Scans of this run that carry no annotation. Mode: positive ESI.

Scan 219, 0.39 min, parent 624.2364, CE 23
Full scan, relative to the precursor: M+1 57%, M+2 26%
{"mz_array": [490.9037, 450.3920, 406.9706, 182.2321, 142.9888, 139.8640, 85.0525], "intensity_array": [982, 896, 868, 999, 846, 894, 893]}

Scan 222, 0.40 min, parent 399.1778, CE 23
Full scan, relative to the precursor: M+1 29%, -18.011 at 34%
{"mz_array": [399.1778, 376.8750, 199.1720, 85.0885], "intensity_array": [999, 26, 24, 24]}

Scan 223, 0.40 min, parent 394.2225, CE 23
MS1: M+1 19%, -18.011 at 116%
{"mz_array": [111.8836, 54.9416, 53.9908], "intensity_array": [999, 826, 704]}

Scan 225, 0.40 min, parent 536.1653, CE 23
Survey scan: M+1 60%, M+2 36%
{"mz_array": [415.0363, 379.2599, 299.0621, 281.0517, 186.2411, 115.1031], "intensity_array": [673, 286, 999, 416, 310, 290]}

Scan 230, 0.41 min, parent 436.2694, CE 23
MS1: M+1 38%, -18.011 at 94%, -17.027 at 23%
{"mz_array": [387.4783, 340.9738, 103.8873, 95.9612, 85.0549], "intensity_array": [850, 779, 841, 999, 939]}

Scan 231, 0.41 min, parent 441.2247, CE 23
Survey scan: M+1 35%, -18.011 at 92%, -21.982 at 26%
{"mz_array": [441.2244, 435.4641, 196.9097, 174.9597, 146.0809, 81.9929], "intensity_array": [999, 48, 43, 45, 42, 49]}

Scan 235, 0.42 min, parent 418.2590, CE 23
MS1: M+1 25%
{"mz_array": [412.9762, 401.9596, 305.1524, 264.3138, 201.0719, 197.0201, 109.0689, 103.0949], "intensity_array": [822, 906, 879, 817, 844, 999, 780, 855]}

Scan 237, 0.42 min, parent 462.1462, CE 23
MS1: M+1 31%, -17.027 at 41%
{"mz_array": [443.1420, 384.1615, 317.2151, 239.9463, 158.8819, 134.1622, 78.0597, 56.0237], "intensity_array": [999, 746, 783, 793, 680, 970, 719, 714]}

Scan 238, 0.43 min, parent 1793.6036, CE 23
{"mz_array": [1560.1873, 956.9816, 801.7585, 533.9169, 185.0661, 179.0509], "intensity_array": [999, 966, 922, 824, 859, 893]}

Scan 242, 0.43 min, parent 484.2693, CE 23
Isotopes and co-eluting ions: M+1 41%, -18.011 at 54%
{"mz_array": [484.2748, 434.9507, 362.3363, 262.2145, 106.1052, 91.0795, 77.0943, 75.9271, 70.0713, 67.9760], "intensity_array": [999, 235, 264, 283, 278, 276, 339, 259, 225, 287]}

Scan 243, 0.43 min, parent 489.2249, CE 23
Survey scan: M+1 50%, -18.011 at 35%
{"mz_array": [489.2249, 418.9961, 412.7398, 395.4031, 321.9311, 313.9974, 244.7415, 163.9163, 141.8227, 112.0975], "intensity_array": [999, 119, 65, 79, 73, 64, 69, 71, 69, 77]}

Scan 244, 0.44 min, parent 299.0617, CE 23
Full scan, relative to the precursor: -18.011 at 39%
{"mz_array": [299.0617, 228.0162, 225.1278, 77.0655], "intensity_array": [999, 538, 796, 518]}

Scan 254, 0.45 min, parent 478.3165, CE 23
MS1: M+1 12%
{"mz_array": [422.5113, 149.8382, 147.9430, 115.8780, 81.9525], "intensity_array": [999, 891, 891, 791, 961]}

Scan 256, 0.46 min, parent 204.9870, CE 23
{"mz_array": [204.9869, 182.0560, 88.9781, 78.9619, 58.0044], "intensity_array": [999, 106, 145, 111, 104]}

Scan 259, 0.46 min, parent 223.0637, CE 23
{"mz_array": [223.0635, 197.8035, 145.8258, 115.8687], "intensity_array": [999, 108, 112, 107]}

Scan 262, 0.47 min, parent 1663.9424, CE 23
{"mz_array": [1140.9081, 605.9730, 426.8136, 267.9374, 242.5763, 160.7157], "intensity_array": [999, 798, 803, 757, 709, 749]}

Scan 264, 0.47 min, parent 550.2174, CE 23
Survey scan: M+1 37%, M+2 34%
{"mz_array": [546.7540, 370.2381, 315.2849, 258.9890, 150.8901, 146.9293, 134.8372, 113.0028, 59.0159], "intensity_array": [999, 871, 765, 697, 693, 916, 900, 726, 759]}

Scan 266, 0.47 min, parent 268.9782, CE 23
{"mz_array": [259.0612, 238.7794, 232.6129, 222.9208, 146.6633, 105.7896, 90.4133, 88.8572, 80.2483, 67.1659, 59.8640, 54.4993, 54.2339, 53.3883, 52.2245, 50.2717], "intensity_array": [859, 868, 877, 894, 981, 799, 845, 820, 928, 956, 930, 813, 899, 794, 835, 999]}

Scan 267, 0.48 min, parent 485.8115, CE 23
{"mz_array": [457.9195, 203.0849, 129.0343, 96.9928, 68.9829], "intensity_array": [170, 999, 156, 156, 175]}

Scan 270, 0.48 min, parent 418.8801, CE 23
{"mz_array": [220.8982, 158.0424, 155.9327, 118.9393, 99.9975, 89.0276], "intensity_array": [929, 999, 918, 856, 885, 932]}

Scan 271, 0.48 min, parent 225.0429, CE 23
{"mz_array": [225.0428, 147.9376, 135.1299, 125.0462, 94.0987], "intensity_array": [999, 200, 241, 242, 231]}

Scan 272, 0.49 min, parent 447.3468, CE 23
{"mz_array": [342.3654, 247.7926, 199.7728, 172.9280, 88.9452, 54.0164], "intensity_array": [729, 654, 999, 769, 780, 797]}

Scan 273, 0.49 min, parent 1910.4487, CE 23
{"mz_array": [946.8321, 840.8246, 647.2606, 493.5283, 476.4966, 457.3582, 407.3277, 383.4381, 301.9175, 253.3624, 191.5474, 189.7314, 170.5232], "intensity_array": [868, 924, 999, 821, 880, 963, 754, 780, 769, 831, 830, 810, 797]}

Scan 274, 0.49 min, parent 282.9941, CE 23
{"mz_array": [221.9350, 173.9056, 160.0695, 159.1013, 125.9776, 114.9570, 57.0452], "intensity_array": [832, 861, 796, 947, 999, 791, 764]}

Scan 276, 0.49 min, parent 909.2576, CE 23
{"mz_array": [842.0167, 663.3915, 470.9927, 443.0083, 164.1104, 100.0954], "intensity_array": [883, 964, 879, 908, 999, 921]}

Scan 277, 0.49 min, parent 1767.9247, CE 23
{"mz_array": [1476.4875, 1269.8141, 280.4979, 229.5934, 193.8806, 159.7159], "intensity_array": [999, 997, 785, 896, 817, 830]}

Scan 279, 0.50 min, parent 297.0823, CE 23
{"mz_array": [192.2028, 185.9467, 179.9895], "intensity_array": [909, 905, 999]}

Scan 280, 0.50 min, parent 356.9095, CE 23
{"mz_array": [350.3840, 287.0073, 186.8795, 182.9388, 145.8237, 91.0574, 77.9576, 51.9798, 50.9312], "intensity_array": [284, 999, 314, 316, 327, 512, 276, 271, 277]}

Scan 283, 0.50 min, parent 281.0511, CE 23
{"mz_array": [281.0513, 200.9781, 191.9777, 50.9585], "intensity_array": [999, 454, 415, 410]}

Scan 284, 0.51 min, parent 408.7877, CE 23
{"mz_array": [318.7924, 182.1253, 174.9233, 108.0756, 85.0705, 60.0241, 57.0004], "intensity_array": [999, 434, 374, 409, 369, 329, 358]}

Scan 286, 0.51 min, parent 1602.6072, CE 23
{"mz_array": [1086.3915, 995.5383, 829.2241, 373.1086, 364.2854, 316.3456, 310.3941, 301.9594, 251.4753, 192.8610, 182.9971, 150.4400], "intensity_array": [797, 924, 779, 999, 815, 803, 768, 765, 838, 724, 792, 822]}

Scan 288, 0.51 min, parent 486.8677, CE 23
{"mz_array": [455.1602, 398.1176, 395.8392, 82.1086, 62.0201], "intensity_array": [999, 962, 872, 882, 862]}

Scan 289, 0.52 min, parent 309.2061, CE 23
{"mz_array": [156.9377, 151.1712, 125.7726, 111.5931, 108.4593, 91.5414, 90.9766, 67.1283, 57.1120], "intensity_array": [828, 999, 939, 862, 742, 775, 931, 942, 906]}

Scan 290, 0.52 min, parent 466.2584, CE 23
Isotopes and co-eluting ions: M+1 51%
{"mz_array": [344.1143, 318.7206, 183.8513, 105.8615, 83.9168], "intensity_array": [830, 922, 999, 747, 867]}

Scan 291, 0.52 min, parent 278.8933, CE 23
{"mz_array": [244.1798, 203.0855, 140.8373, 56.0149, 52.9125], "intensity_array": [165, 999, 175, 180, 187]}

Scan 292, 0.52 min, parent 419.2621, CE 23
{"mz_array": [232.2174, 218.1204, 159.1010, 105.7460, 95.6944, 68.8662, 67.5029, 59.2252], "intensity_array": [918, 999, 909, 896, 845, 882, 970, 956]}

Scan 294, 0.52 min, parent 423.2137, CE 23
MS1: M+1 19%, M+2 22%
{"mz_array": [423.2139, 117.5638, 103.4251, 91.8560, 80.1839, 56.6231, 51.5264], "intensity_array": [999, 91, 100, 96, 81, 76, 77]}

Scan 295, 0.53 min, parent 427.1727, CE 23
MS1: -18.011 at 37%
{"mz_array": [427.1723, 224.6630, 174.6549, 171.9838, 160.4553, 137.2136, 104.2651, 90.5398, 84.2746, 64.3789, 60.3749, 53.1444], "intensity_array": [999, 201, 217, 226, 228, 217, 221, 210, 254, 247, 246, 204]}

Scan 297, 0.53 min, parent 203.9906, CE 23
{"mz_array": [203.9902, 120.0435, 102.9470, 87.9818], "intensity_array": [999, 127, 136, 118]}

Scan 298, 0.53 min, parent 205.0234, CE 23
{"mz_array": [205.0231, 176.0401, 133.0901, 109.0166, 91.0974, 88.9781, 88.0547, 46.0236], "intensity_array": [999, 106, 98, 105, 114, 241, 98, 85]}

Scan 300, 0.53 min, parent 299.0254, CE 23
{"mz_array": [105.7249, 50.3954], "intensity_array": [999, 965]}

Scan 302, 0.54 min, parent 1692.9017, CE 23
{"mz_array": [1443.1903, 1431.5262, 1358.2533, 1292.0874, 932.1293, 404.7722, 254.3189, 220.5867, 217.9496, 217.5468, 195.3167], "intensity_array": [952, 956, 878, 867, 999, 850, 835, 855, 787, 878, 909]}

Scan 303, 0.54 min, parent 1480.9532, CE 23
{"mz_array": [1312.8972, 1009.6062, 984.0131, 955.2327, 918.1128, 266.7006, 221.0225, 193.9915, 150.0571], "intensity_array": [944, 976, 976, 937, 999, 859, 816, 832, 923]}

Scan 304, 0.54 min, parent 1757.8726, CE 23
{"mz_array": [1581.0620, 1257.7095, 715.2107, 664.6948, 511.5796, 433.9895, 427.7942, 367.9875, 266.1056, 165.0061], "intensity_array": [889, 999, 923, 813, 850, 892, 973, 810, 795, 805]}

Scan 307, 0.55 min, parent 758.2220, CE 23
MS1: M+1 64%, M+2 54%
{"mz_array": [507.8000, 503.1067, 429.0879, 415.0359, 359.0287, 355.0705, 341.0192, 299.0616, 295.1033, 281.0506, 275.8023, 239.0951, 231.9247, 221.0847, 167.0559, 149.0450, 131.1705], "intensity_array": [46, 703, 721, 383, 360, 385, 165, 999, 85, 380, 49, 181, 53, 172, 78, 146, 43]}

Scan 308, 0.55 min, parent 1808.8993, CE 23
{"mz_array": [1687.1552, 1638.0386, 449.7899, 320.1306, 297.1821, 296.8275, 258.9812, 180.3754], "intensity_array": [999, 943, 912, 962, 855, 863, 777, 814]}

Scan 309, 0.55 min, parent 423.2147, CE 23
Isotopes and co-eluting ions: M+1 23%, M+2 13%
{"mz_array": [389.7456, 381.3343, 381.0515, 365.4070, 278.8217, 177.8127, 53.9324], "intensity_array": [999, 761, 771, 743, 909, 870, 824]}

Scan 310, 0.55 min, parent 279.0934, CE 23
{"mz_array": [279.0938, 203.0854, 124.1079, 108.1257, 105.9283, 98.8999, 98.1300, 93.1236, 56.9163, 55.9264, 50.9078], "intensity_array": [673, 999, 147, 155, 153, 180, 155, 149, 153, 152, 163]}

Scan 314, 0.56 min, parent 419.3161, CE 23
{"mz_array": [313.9948, 310.0183, 210.7592, 74.9195, 67.0143], "intensity_array": [865, 999, 919, 855, 861]}

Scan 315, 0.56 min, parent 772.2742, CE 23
{"mz_array": [136.8279], "intensity_array": [999]}

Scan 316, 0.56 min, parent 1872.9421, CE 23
{"mz_array": [1511.0815, 906.1134, 828.9025, 693.6076, 523.4094, 419.2949, 380.4529, 363.0370, 277.7193, 198.3396, 197.4177, 187.2014, 181.9939], "intensity_array": [789, 731, 955, 789, 680, 724, 791, 724, 999, 891, 825, 685, 855]}

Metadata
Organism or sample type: Homo sapiens
MS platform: Thermo Orbitrap Exploris 240
Preparation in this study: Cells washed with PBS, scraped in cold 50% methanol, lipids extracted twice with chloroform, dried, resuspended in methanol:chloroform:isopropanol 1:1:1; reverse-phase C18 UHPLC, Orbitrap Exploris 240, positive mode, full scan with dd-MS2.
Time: 24 hours post infection
Material: cultured fibroblast cells
Strain: HFF-hTERT fibroblasts
Treatment: mock infection
Run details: infection status: Uninfected
Project: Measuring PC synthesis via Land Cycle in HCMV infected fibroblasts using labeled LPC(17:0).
